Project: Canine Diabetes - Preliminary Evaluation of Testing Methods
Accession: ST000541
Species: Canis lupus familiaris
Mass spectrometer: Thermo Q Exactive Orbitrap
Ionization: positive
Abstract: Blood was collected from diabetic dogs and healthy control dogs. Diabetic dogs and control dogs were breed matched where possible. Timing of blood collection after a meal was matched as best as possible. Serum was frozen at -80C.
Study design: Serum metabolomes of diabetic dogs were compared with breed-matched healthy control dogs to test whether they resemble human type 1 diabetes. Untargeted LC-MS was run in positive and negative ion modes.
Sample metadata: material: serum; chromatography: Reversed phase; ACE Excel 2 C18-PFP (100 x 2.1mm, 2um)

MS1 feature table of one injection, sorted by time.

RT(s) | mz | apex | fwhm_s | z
308 | 83.0216 | 4.4e5 | 139 | -
308 | 152.9971 | 2.4e5 | 188 | -
309 | 136.9530 | 1.0e6 | 191 | -
309 | 164.9478 | 2.3e5 | 187 | -
310 | 144.9609 | 1.8e5 | 188 | -
312 | 102.0549 | 1.8e5 | 224 | -
313 | 116.1069 | 2.3e5 | 8 | -
315 | 130.9651 | 9.7e5 | 198 | -
318 | 167.5438 | 2.3e5 | 8 | -
320 | 159.0285 | 3.0e5 | 7 | -
334 | 151.0298 | 3.1e5 | 8 | 2
335 | 130.0497 | 6.1e5 | 9 | -
335 | 152.0704 | 4.3e5 | 7 | -
335 | 160.0351 | 3.2e5 | 7 | 2
335 | 244.0607 | 3.2e5 | 8 | 1
338 | 290.0852 | 1.8e5 | 6 | -
346 | 122.5470 | 2.5e5 | 1 | -
346 | 148.0182 | 1.8e5 | 223 | -
349 | 223.0826 | 2.7e5 | 5 | -
349 | 130.0497 | 6.7e5 | 6 | -
349 | 151.0298 | 4.8e5 | 5 | 2
350 | 160.0351 | 5.3e5 | 5 | -
350 | 244.0607 | 4.6e5 | 5 | -
350 | 247.1282 | 2.5e5 | 5 | -
351 | 137.0456 | 2.0e5 | 4 | -
352 | 122.0191 | 5.2e5 | 300 | -
352 | 140.1431 | 3.2e5 | 5 | 1
352 | 130.0078 | 3.1e5 | 86 | -
353 | 157.1697 | 7.4e5 | 4 | 1
353 | 128.6409 | 2.0e5 | 5 | -
353 | 205.2164 | 1.7e5 | 4 | 2
353 | 90.0551 | 3.7e5 | 18 | -
353 | 431.3867 | 8.6e5 | 6 | 1
353 | 120.0235 | 3.7e5 | 244 | -
354 | 158.0026 | 6.0e5 | 91 | -
356 | 150.0139 | 5.9e5 | 88 | 1
356 | 146.1504 | 5.4e5 | 1 | 3
356 | 129.0440 | 2.1e5 | 5 | -
357 | 189.1229 | 2.8e5 | 3 | 1
358 | 90.0551 | 4.2e5 | 40 | -
358 | 122.5470 | 6.0e5 | 1 | -
358 | 174.1234 | 9.6e5 | 3 | 1
364 | 195.0472 | 1.8e5 | 3 | 2
365 | 133.0493 | 2.8e5 | 2 | -
365 | 180.9893 | 2.1e5 | 58 | -
365 | 559.1497 | 1.2e6 | 2 | 1
365 | 174.5340 | 9.0e5 | 3 | 2
365 | 537.1677 | 8.3e5 | 2 | 1
365 | 138.0426 | 6.5e5 | 2 | -
365 | 157.0832 | 4.0e5 | 4 | -
365 | 332.2483 | 3.7e5 | 3 | 2
365 | 314.1448 | 3.0e5 | 3 | 1
365 | 163.0260 | 5.6e5 | 2 | 2
365 | 100.0327 | 5.3e5 | 91 | -
365 | 154.0207 | 1.9e5 | 3 | -
365 | 308.5738 | 1.8e5 | 2 | 2
365 | 353.0392 | 3.1e5 | 2 | 1
365 | 328.1240 | 2.3e5 | 2 | 1
365 | 101.5275 | 2.1e5 | 69 | -
366 | 408.1478 | 3.4e5 | 3 | 1
366 | 307.0429 | 2.2e5 | 4 | -
366 | 524.1776 | 1.9e5 | 2 | 1
366 | 256.0969 | 2.6e5 | 2 | 1
367 | 262.1277 | 2.5e5 | 2 | 1
368 | 230.1383 | 3.5e5 | 3 | 1
368 | 278.1241 | 2.3e5 | 2 | 1
370 | 239.1018 | 1.9e5 | 3 | -
370 | 144.1016 | 7.5e5 | 4 | -
370 | 132.1017 | 4.7e5 | 5 | 1
370 | 125.1071 | 3.3e5 | 4 | -
371 | 156.1379 | 2.5e5 | 4 | 1
371 | 124.0868 | 1.8e5 | 10 | -
371 | 125.0595 | 2.1e5 | 4 | -
371 | 241.1539 | 9.0e5 | 6 | 1
371 | 82.5371 | 6.1e5 | 30 | -
371 | 279.0999 | 2.1e5 | 3 | 1
372 | 183.0620 | 2.1e5 | 3 | -
372 | 77.0381 | 2.6e5 | 1 | -
372 | 116.0704 | 1.2e6 | 1 | -
372 | 70.0125 | 1.1e6 | 59 | -
372 | 132.0767 | 5.7e5 | 1 | -
372 | 104.1068 | 5.5e5 | 1 | -
372 | 114.0660 | 3.4e5 | 1 | -
372 | 162.1125 | 3.2e5 | 1 | -
372 | 139.5308 | 2.0e5 | 19 | -
373 | 132.0033 | 3.2e5 | 114 | -
373 | 132.0519 | 2.5e5 | 3 | -
373 | 121.0773 | 2.3e5 | 3 | -
373 | 322.0541 | 4.1e5 | 2 | -
373 | 167.0318 | 2.2e5 | 3 | -
373 | 250.0378 | 9.4e5 | 4 | -
373 | 77.0382 | 7.3e5 | 2 | 1
373 | 151.0346 | 2.9e5 | 61 | -
373 | 155.0796 | 1.9e5 | 3 | -
373 | 171.1022 | 1.2e6 | 3 | -
373 | 91.0534 | 5.9e5 | 3 | -
373 | 79.0539 | 3.0e5 | 3 | -
373 | 104.0616 | 2.9e5 | 3 | -
374 | 148.0754 | 1.9e5 | 3 | -
374 | 107.0488 | 9.1e5 | 3 | -
374 | 118.1226 | 3.8e5 | 6 | -
374 | 89.5067 | 5.6e5 | 8 | -
374 | 210.0505 | 3.1e5 | 4 | -
374 | 189.0701 | 2.9e5 | 2 | -
374 | 190.0850 | 2.3e5 | 3 | -
374 | 266.0099 | 1.8e5 | 2 | -
374 | 166.3081 | 3.6e5 | 2 | -
374 | 165.8608 | 3.5e5 | 2 | -
374 | 131.0812 | 2.9e5 | 38 | -
375 | 84.0637 | 3.8e5 | 6 | -
375 | 89.5066 | 5.4e5 | 1 | -
375 | 102.1275 | 5.5e5 | 14 | -
375 | 186.9558 | 3.1e5 | 121 | -
376 | 162.9977 | 5.5e5 | 111 | -
376 | 172.9560 | 2.6e5 | 112 | -
377 | 158.1172 | 1.8e5 | 4 | -
378 | 271.0916 | 2.6e5 | 2 | 1
380 | 158.9610 | 1.2e6 | 197 | -
380 | 141.0422 | 2.8e5 | 2 | -
380 | 176.9714 | 2.2e5 | 307 | -
380 | 533.1592 | 1.1e6 | 2 | 1
380 | 511.1774 | 6.1e5 | 1 | 1
380 | 395.1527 | 4.9e5 | 3 | 1
380 | 141.0531 | 4.5e5 | 2 | -
380 | 302.0974 | 3.5e5 | 2 | 1
380 | 186.0505 | 2.7e5 | 3 | -
382 | 161.0917 | 2.2e5 | 3 | -
383 | 195.0648 | 2.2e5 | 2 | 1
385 | 176.1277 | 2.2e5 | 2 | -
386 | 124.0868 | 2.1e5 | 83 | -
386 | 146.1172 | 9.6e5 | 3 | 1
387 | 185.6263 | 2.2e5 | 6 | -
387 | 89.5067 | 5.5e5 | 12 | -
388 | 123.0803 | 3.3e5 | 11 | -
388 | 180.1014 | 5.4e5 | 2 | 1
388 | 192.0650 | 1.4e6 | 2 | 1
388 | 136.0755 | 4.4e5 | 2 | 1
389 | 202.1433 | 3.8e5 | 2 | 1
390 | 254.1603 | 3.3e5 | 2 | 1
391 | 157.0832 | 1.3e6 | 7 | 1
391 | 82.5371 | 6.1e5 | 82 | -
392 | 100.5100 | 1.8e5 | 83 | -
395 | 267.0765 | 2.1e5 | 2 | 1
396 | 287.0729 | 3.9e5 | 2 | 1
397 | 194.1171 | 1.3e6 | 14 | -
397 | 125.1071 | 5.1e5 | 3 | 1
397 | 88.0393 | 3.1e5 | 4 | -
397 | 99.0138 | 2.7e5 | 33 | -
397 | 220.1173 | 8.3e5 | 2 | 1
397 | 119.0490 | 3.2e5 | 2 | -
397 | 99.0804 | 2.2e5 | 3 | -
397 | 128.0542 | 1.8e5 | 3 | -
397 | 276.1434 | 1.9e5 | 2 | 1
397 | 134.0445 | 2.3e5 | 2 | -
398 | 158.0809 | 8.5e5 | 8 | 1
398 | 219.7113 | 1.3e6 | 8 | 2
398 | 240.1798 | 5.8e5 | 2 | 1
398 | 212.1487 | 2.5e5 | 2 | -
399 | 221.0914 | 2.4e5 | 2 | 1
399 | 262.1642 | 2.0e5 | 2 | 1
399 | 238.1868 | 1.9e5 | 2 | 2
401 | 137.0456 | 1.9e5 | 2 | -
401 | 190.1433 | 3.2e5 | 3 | 1
402 | 100.1120 | 3.2e5 | 3 | 1
403 | 202.1432 | 7.7e5 | 2 | 1
403 | 143.0393 | 4.6e5 | 102 | -
403 | 151.0611 | 6.3e5 | 2 | 1
403 | 216.1225 | 2.6e5 | 2 | 1
404 | 305.0847 | 1.0e6 | 2 | 1
404 | 283.1029 | 6.2e5 | 2 | 1
404 | 227.1020 | 2.3e5 | 3 | 1
404 | 367.1491 | 1.9e5 | 2 | 1
404 | 146.0809 | 2.9e5 | 3 | -
405 | 147.0760 | 2.5e5 | 84 | -
407 | 189.1229 | 3.4e5 | 2 | 1
408 | 237.0863 | 1.2e6 | 2 | 1
408 | 138.0911 | 9.0e5 | 2 | 1
408 | 286.1026 | 5.7e5 | 2 | 1
408 | 154.0608 | 4.4e5 | 2 | 1
408 | 308.0843 | 2.0e5 | 2 | -
409 | 135.1013 | 1.4e6 | 2 | 1
409 | 157.0832 | 1.3e6 | 2 | 1
409 | 231.1697 | 3.0e5 | 2 | 1
410 | 100.0288 | 3.0e5 | 84 | -
410 | 165.1122 | 2.2e5 | 3 | -
411 | 353.1963 | 2.5e5 | 2 | 1
411 | 191.0810 | 1.9e5 | 2 | -
412 | 122.0963 | 3.3e5 | 6 | 1
412 | 382.1698 | 6.0e5 | 2 | 1
412 | 210.5620 | 5.4e5 | 2 | 2
412 | 220.1173 | 4.5e5 | 2 | 1
413 | 251.0768 | 9.4e5 | 2 | 1
413 | 273.0587 | 6.3e5 | 2 | 1
413 | 137.0455 | 3.8e5 | 2 | -
413 | 210.1119 | 2.0e5 | 10 | 1
413 | 221.0915 | 5.1e5 | 5 | 1
414 | 212.2059 | 5.0e5 | 11 | 2
414 | 111.0437 | 4.3e5 | 2 | 1
415 | 129.0547 | 3.3e5 | 3 | -
415 | 230.1382 | 1.8e5 | 2 | -
